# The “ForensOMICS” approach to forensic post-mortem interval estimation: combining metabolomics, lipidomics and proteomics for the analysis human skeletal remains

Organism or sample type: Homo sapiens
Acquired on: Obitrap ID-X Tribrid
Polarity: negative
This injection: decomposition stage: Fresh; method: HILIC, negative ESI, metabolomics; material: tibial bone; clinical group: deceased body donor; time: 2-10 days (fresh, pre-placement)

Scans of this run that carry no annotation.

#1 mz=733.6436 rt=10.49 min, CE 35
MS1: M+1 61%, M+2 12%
BEGIN PEAKS
84.008: 22
86.939: 6
91.903: 8
105.067: 11
115.101: 10
119.950: 10
124.889: 9
135.136: 9
143.064: 11
145.037: 11
154.190: 12
300.324: 13
392.387: 17
465.290: 12
627.518: 100
648.628: 45
687.426: 18
687.576: 81
END PEAKS

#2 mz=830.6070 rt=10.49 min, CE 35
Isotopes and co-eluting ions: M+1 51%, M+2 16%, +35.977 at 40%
BEGIN PEAKS
112.985: 100
118.134: 7
134.942: 9
191.174: 10
227.228: 12
307.276: 11
382.229: 11
736.879: 17
END PEAKS

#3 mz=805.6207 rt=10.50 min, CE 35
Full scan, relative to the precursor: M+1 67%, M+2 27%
BEGIN PEAKS
100.933: 68
110.145: 4
115.920: 60
140.008: 4
158.975: 97
224.169: 5
291.306: 5
414.215: 7
601.395: 7
627.518: 8
628.520: 45
629.520: 38
630.522: 100
649.400: 6
672.533: 7
744.610: 6
761.617: 8
762.617: 85
END PEAKS

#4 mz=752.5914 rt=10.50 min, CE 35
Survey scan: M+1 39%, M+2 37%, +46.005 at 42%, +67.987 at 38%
BEGIN PEAKS
94.912: 19
102.956: 100
113.073: 24
114.059: 21
130.864: 24
139.158: 25
173.946: 25
180.966: 28
249.880: 29
251.965: 30
706.496: 42
END PEAKS

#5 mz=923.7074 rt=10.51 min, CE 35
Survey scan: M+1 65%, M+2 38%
BEGIN PEAKS
103.044: 37
105.026: 32
117.980: 44
138.110: 42
145.813: 49
211.090: 48
291.871: 49
327.027: 50
371.988: 69
401.310: 56
610.305: 60
641.633: 62
743.607: 66
744.606: 100
745.605: 85
846.449: 61
877.697: 80
END PEAKS

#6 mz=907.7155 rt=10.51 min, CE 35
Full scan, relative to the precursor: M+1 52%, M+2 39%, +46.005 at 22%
BEGIN PEAKS
105.022: 49
120.131: 57
127.946: 83
143.002: 70
175.156: 78
213.045: 78
256.810: 73
267.902: 83
284.245: 79
338.704: 87
353.934: 86
430.370: 89
433.881: 94
475.062: 82
504.540: 76
518.609: 83
596.095: 94
740.282: 100
816.628: 86
END PEAKS

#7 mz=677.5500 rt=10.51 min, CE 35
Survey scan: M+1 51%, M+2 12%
BEGIN PEAKS
148.024: 2
180.942: 2
264.119: 2
409.062: 2
677.549: 100
END PEAKS

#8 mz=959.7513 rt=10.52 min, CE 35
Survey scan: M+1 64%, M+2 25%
BEGIN PEAKS
101.050: 28
104.897: 28
140.835: 34
157.953: 34
281.247: 100
293.210: 71
312.380: 41
476.179: 44
516.915: 44
765.166: 43
819.571: 47
END PEAKS

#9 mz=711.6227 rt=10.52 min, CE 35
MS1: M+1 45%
BEGIN PEAKS
86.982: 72
108.076: 71
172.955: 100
232.034: 76
327.775: 74
339.026: 83
405.039: 70
518.306: 76
END PEAKS

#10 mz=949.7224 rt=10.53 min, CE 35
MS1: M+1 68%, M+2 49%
BEGIN PEAKS
96.932: 54
118.961: 66
787.332: 100
794.792: 100
END PEAKS

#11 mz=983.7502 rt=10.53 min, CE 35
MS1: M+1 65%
BEGIN PEAKS
98.969: 34
103.957: 35
105.077: 47
200.081: 63
280.166: 61
281.247: 100
285.035: 60
300.342: 65
476.162: 75
531.297: 63
923.612: 81
937.674: 99
END PEAKS

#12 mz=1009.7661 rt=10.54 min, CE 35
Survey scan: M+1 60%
BEGIN PEAKS
104.963: 52
118.062: 63
130.874: 77
146.851: 66
150.166: 64
180.056: 80
189.972: 80
207.098: 75
415.474: 87
473.739: 98
492.747: 96
531.378: 88
587.592: 100
710.119: 83
END PEAKS

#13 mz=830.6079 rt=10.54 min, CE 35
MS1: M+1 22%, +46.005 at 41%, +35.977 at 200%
BEGIN PEAKS
94.013: 31
106.970: 29
112.985: 100
121.155: 31
224.155: 52
238.283: 50
246.837: 44
336.893: 53
560.278: 48
END PEAKS

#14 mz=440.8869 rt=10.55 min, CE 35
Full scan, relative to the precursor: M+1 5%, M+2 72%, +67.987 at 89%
BEGIN PEAKS
89.004: 5
104.937: 6
117.118: 5
146.960: 28
174.955: 100
186.860: 6
277.011: 6
304.913: 63
336.945: 5
END PEAKS

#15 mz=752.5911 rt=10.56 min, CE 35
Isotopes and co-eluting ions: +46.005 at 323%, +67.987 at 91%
BEGIN PEAKS
85.076: 23
116.923: 40
124.146: 41
232.838: 54
251.826: 61
291.956: 56
329.813: 58
549.442: 59
706.498: 100
722.844: 66
END PEAKS

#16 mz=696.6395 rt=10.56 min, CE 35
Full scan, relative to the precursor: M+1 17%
BEGIN PEAKS
103.129: 6
105.020: 6
157.819: 7
174.955: 6
231.851: 7
243.773: 7
281.047: 8
393.391: 19
394.395: 9
463.704: 7
515.333: 7
620.621: 9
650.634: 100
END PEAKS

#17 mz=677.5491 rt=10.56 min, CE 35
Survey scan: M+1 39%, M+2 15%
BEGIN PEAKS
119.083: 2
132.073: 2
155.969: 2
221.746: 2
365.247: 5
388.331: 2
389.246: 4
390.294: 2
677.549: 100
END PEAKS

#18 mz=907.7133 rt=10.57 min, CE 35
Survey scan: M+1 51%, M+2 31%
BEGIN PEAKS
171.144: 75
188.974: 78
208.975: 93
232.112: 91
270.090: 97
709.500: 100
END PEAKS

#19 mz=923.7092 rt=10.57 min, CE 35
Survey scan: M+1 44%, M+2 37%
BEGIN PEAKS
106.896: 32
130.877: 40
157.938: 38
159.889: 42
159.897: 57
168.985: 56
175.090: 48
198.919: 51
336.275: 58
456.672: 58
565.022: 63
745.611: 100
756.690: 64
END PEAKS

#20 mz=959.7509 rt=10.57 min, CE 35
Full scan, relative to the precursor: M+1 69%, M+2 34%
BEGIN PEAKS
104.032: 45
139.086: 57
153.112: 55
167.869: 60
169.008: 67
193.895: 67
236.287: 85
262.287: 81
581.148: 100
597.755: 76
601.110: 81
END PEAKS

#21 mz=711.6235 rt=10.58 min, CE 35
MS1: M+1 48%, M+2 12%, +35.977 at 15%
BEGIN PEAKS
93.122: 93
94.954: 99
108.908: 95
470.244: 100
END PEAKS

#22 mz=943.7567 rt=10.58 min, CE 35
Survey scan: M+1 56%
BEGIN PEAKS
97.867: 53
103.143: 48
105.014: 46
122.010: 56
123.933: 57
136.027: 62
174.839: 69
274.903: 100
286.264: 83
533.952: 81
575.722: 89
647.131: 86
723.503: 83
736.826: 93
855.468: 100
END PEAKS

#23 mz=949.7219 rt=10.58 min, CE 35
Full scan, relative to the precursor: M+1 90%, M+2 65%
BEGIN PEAKS
104.973: 57
109.088: 39
154.876: 83
156.192: 57
166.208: 66
169.969: 54
194.053: 63
197.087: 72
204.079: 64
238.097: 67
297.109: 67
414.938: 72
590.772: 80
594.066: 84
596.859: 75
641.006: 90
643.250: 80
646.178: 75
777.866: 74
778.575: 100
END PEAKS

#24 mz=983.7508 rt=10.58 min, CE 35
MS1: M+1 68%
BEGIN PEAKS
104.139: 49
111.022: 51
133.162: 76
161.173: 78
175.108: 79
281.247: 100
359.971: 86
360.250: 90
380.433: 90
386.107: 100
END PEAKS

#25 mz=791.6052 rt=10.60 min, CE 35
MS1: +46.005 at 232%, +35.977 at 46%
BEGIN PEAKS
95.089: 5
108.035: 5
145.982: 7
269.258: 10
410.427: 10
537.377: 11
540.477: 10
627.520: 33
655.550: 100
729.792: 10
745.600: 70
END PEAKS

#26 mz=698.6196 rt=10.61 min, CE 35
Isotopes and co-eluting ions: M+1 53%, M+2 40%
BEGIN PEAKS
84.123: 11
91.208: 12
103.784: 11
122.457: 12
147.276: 15
147.294: 15
147.303: 23
147.312: 65
147.322: 19
147.331: 24
147.339: 17
147.357: 15
165.334: 14
173.405: 100
177.503: 15
201.622: 11
212.196: 14
617.499: 14
698.625: 20
END PEAKS

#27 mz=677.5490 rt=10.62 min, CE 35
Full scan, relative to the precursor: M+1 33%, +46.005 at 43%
BEGIN PEAKS
122.373: 7
173.407: 100
403.812: 8
488.487: 8
677.550: 46
END PEAKS

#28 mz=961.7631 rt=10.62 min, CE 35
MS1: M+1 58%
BEGIN PEAKS
104.934: 68
143.177: 91
146.164: 69
194.151: 92
195.038: 79
195.893: 75
332.922: 100
393.268: 100
407.237: 93
469.522: 94
481.752: 91
543.028: 93
721.657: 94
END PEAKS

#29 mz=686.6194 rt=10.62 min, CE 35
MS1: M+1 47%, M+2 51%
BEGIN PEAKS
114.959: 29
148.867: 31
278.851: 29
279.121: 27
455.324: 29
508.325: 100
640.421: 91
686.620: 33
END PEAKS

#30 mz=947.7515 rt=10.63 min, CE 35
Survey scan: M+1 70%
BEGIN PEAKS
95.071: 49
104.988: 50
110.056: 55
181.214: 67
255.021: 87
296.048: 91
334.736: 85
342.117: 92
359.210: 100
394.847: 85
434.480: 94
END PEAKS

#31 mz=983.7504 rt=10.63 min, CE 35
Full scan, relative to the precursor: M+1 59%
BEGIN PEAKS
104.927: 43
189.125: 67
225.952: 77
587.828: 71
593.315: 86
730.777: 87
839.948: 100
END PEAKS

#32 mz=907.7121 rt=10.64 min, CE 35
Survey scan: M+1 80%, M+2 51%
BEGIN PEAKS
124.030: 44
721.499: 70
861.627: 100
872.091: 75
END PEAKS

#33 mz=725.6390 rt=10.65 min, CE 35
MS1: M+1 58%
BEGIN PEAKS
105.043: 79
303.194: 81
401.048: 84
568.169: 100
626.874: 87
644.016: 88
END PEAKS

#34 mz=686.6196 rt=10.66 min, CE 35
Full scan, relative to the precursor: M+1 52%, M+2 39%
BEGIN PEAKS
91.913: 22
285.121: 26
369.878: 31
448.021: 26
462.284: 64
511.555: 25
550.713: 26
552.333: 74
642.384: 100
663.000: 25
END PEAKS

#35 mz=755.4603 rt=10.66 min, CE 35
BEGIN PEAKS
109.966: 5
135.855: 7
156.830: 7
156.881: 8
180.067: 9
309.040: 8
313.313: 8
469.310: 11
496.114: 11
577.358: 100
619.405: 32
709.455: 96
END PEAKS

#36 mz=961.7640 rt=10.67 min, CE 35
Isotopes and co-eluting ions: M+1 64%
BEGIN PEAKS
98.097: 48
100.074: 47
160.003: 76
171.854: 65
172.034: 80
182.804: 86
285.301: 97
382.843: 96
388.178: 86
717.099: 100
END PEAKS

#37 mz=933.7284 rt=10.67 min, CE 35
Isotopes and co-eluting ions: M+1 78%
BEGIN PEAKS
98.063: 54
104.927: 69
112.846: 58
118.009: 57
130.142: 65
277.348: 85
540.207: 89
692.960: 96
706.134: 90
746.698: 100
END PEAKS

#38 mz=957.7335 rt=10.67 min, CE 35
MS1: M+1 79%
BEGIN PEAKS
100.058: 47
111.851: 50
224.001: 60
270.158: 72
283.019: 89
300.792: 68
340.003: 77
467.024: 75
593.891: 82
795.687: 100
852.994: 76
END PEAKS

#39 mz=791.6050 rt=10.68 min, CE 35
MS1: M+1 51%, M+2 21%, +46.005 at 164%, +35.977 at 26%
BEGIN PEAKS
87.087: 5
97.014: 4
228.881: 7
256.270: 9
285.266: 8
627.519: 36
641.302: 9
655.550: 100
745.599: 56
END PEAKS

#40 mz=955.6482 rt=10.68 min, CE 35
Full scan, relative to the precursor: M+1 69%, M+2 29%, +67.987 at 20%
BEGIN PEAKS
124.017: 6
158.935: 5
189.913: 6
228.097: 6
232.237: 6
297.324: 6
425.707: 6
457.730: 8
539.686: 7
546.847: 6
711.546: 7
722.449: 7
731.710: 8
777.545: 36
819.583: 23
909.646: 100
END PEAKS

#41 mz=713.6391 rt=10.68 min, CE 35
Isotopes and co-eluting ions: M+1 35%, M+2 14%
BEGIN PEAKS
138.029: 47
237.773: 50
415.784: 61
520.856: 50
535.316: 81
577.359: 100
667.412: 83
END PEAKS

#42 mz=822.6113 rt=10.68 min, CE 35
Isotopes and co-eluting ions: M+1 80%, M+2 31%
BEGIN PEAKS
90.933: 39
100.132: 47
104.907: 51
105.084: 53
113.950: 55
152.905: 62
209.948: 77
272.110: 81
351.893: 81
392.097: 78
518.103: 92
708.203: 100
END PEAKS

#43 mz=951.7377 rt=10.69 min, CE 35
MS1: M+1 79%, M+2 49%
BEGIN PEAKS
104.954: 51
241.151: 100
544.889: 96
628.379: 100
END PEAKS

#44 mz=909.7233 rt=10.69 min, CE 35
BEGIN PEAKS
182.791: 95
237.970: 92
338.904: 100
425.439: 89
647.383: 96
END PEAKS

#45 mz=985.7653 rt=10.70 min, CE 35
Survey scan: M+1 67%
BEGIN PEAKS
102.018: 31
104.956: 35
113.107: 39
140.897: 41
243.109: 46
320.123: 56
391.710: 54
727.667: 58
765.608: 58
773.307: 60
939.631: 100
END PEAKS

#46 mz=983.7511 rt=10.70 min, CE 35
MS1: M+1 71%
BEGIN PEAKS
102.071: 36
124.880: 46
164.102: 57
206.835: 61
207.940: 79
389.471: 68
474.116: 65
815.097: 84
937.680: 100
END PEAKS

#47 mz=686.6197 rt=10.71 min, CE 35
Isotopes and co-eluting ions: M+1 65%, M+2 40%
BEGIN PEAKS
88.905: 30
88.925: 26
112.985: 36
120.109: 27
150.040: 23
219.866: 30
257.188: 27
337.856: 27
369.705: 27
508.326: 100
549.383: 26
573.749: 30
629.716: 28
640.423: 45
686.621: 47
END PEAKS

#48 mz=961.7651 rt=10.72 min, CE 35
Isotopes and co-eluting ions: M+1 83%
BEGIN PEAKS
149.849: 63
152.034: 64
162.143: 67
190.882: 73
198.066: 70
241.772: 84
334.227: 100
338.072: 87
357.059: 86
484.547: 90
843.958: 96
END PEAKS

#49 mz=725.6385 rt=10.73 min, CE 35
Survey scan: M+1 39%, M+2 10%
BEGIN PEAKS
164.032: 84
195.027: 88
299.073: 100
395.108: 85
473.093: 87
507.492: 86
509.745: 81
543.906: 87
END PEAKS

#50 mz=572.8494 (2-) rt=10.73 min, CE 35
BEGIN PEAKS
147.295: 29
147.304: 31
147.313: 65
147.323: 27
147.332: 20
164.926: 100
166.983: 16
173.402: 61
173.411: 50
174.955: 62
178.474: 15
232.913: 70
242.942: 36
300.901: 57
310.929: 20
368.887: 62
378.549: 19
387.953: 17
436.878: 19
462.571: 16
488.797: 18
526.335: 39
END PEAKS

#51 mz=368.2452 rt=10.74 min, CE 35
BEGIN PEAKS
224.076: 33
279.877: 30
296.096: 33
324.091: 100
356.109: 26
END PEAKS

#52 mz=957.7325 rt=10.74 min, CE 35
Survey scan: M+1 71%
BEGIN PEAKS
103.980: 12
124.841: 13
286.111: 18
371.893: 24
646.878: 20
779.542: 32
821.578: 29
825.852: 21
885.718: 26
911.644: 100
936.983: 23
END PEAKS

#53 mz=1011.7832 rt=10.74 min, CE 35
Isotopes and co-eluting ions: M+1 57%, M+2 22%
BEGIN PEAKS
101.995: 53
104.931: 47
110.105: 49
154.143: 65
204.007: 65
230.195: 72
263.109: 87
264.041: 100
343.942: 69
627.238: 76
680.519: 95
END PEAKS

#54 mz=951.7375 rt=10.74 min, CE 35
BEGIN PEAKS
104.988: 67
114.870: 58
121.043: 50
161.952: 97
281.039: 83
285.174: 91
287.054: 91
298.203: 100
516.232: 98
710.354: 92
END PEAKS

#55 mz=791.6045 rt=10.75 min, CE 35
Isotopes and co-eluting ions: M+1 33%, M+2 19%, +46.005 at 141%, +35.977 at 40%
BEGIN PEAKS
93.032: 5
114.926: 7
120.998: 7
154.042: 8
169.144: 8
172.047: 8
173.085: 11
278.010: 10
313.130: 10
382.353: 11
627.517: 25
655.550: 100
745.600: 65
END PEAKS

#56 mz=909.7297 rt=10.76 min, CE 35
BEGIN PEAKS
99.870: 45
111.001: 46
123.125: 54
128.855: 59
142.935: 70
149.844: 70
158.054: 65
240.814: 83
277.240: 82
416.724: 86
819.594: 100
END PEAKS

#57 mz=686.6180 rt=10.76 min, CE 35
BEGIN PEAKS
125.918: 26
163.143: 23
256.164: 27
277.958: 25
321.147: 24
508.326: 100
554.304: 30
640.421: 74
END PEAKS

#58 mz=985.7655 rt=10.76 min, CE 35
BEGIN PEAKS
111.862: 59
126.948: 62
131.938: 72
244.060: 86
295.890: 100
308.302: 91
587.353: 100
END PEAKS

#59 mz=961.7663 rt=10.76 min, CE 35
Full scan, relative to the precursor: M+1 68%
BEGIN PEAKS
98.949: 53
104.958: 54
104.962: 59
112.985: 62
129.039: 71
191.810: 73
211.049: 73
273.278: 85
273.310: 85
306.838: 93
318.067: 86
330.093: 83
355.971: 87
414.367: 88
433.160: 100
754.797: 95
842.145: 98
END PEAKS

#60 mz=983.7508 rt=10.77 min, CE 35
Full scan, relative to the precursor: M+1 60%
BEGIN PEAKS
130.092: 69
136.083: 60
814.810: 100
953.467: 84
END PEAKS

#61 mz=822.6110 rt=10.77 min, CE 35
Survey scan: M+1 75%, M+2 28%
BEGIN PEAKS
100.933: 51
126.983: 65
143.984: 59
155.895: 65
197.912: 72
225.054: 90
292.690: 81
512.746: 88
569.923: 97
570.940: 80
771.692: 100
END PEAKS

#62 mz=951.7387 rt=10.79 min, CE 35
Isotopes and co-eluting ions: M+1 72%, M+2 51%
BEGIN PEAKS
99.854: 43
100.907: 55
100.915: 57
104.923: 65
108.860: 47
110.029: 54
114.117: 55
116.054: 51
161.167: 66
370.972: 83
405.820: 83
534.715: 96
542.396: 97
585.163: 100
640.901: 97
663.251: 99
886.163: 90
END PEAKS

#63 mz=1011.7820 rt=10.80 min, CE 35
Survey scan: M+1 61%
BEGIN PEAKS
104.857: 53
271.320: 75
284.847: 75
289.329: 84
313.074: 100
371.433: 77
476.268: 82
549.834: 89
END PEAKS
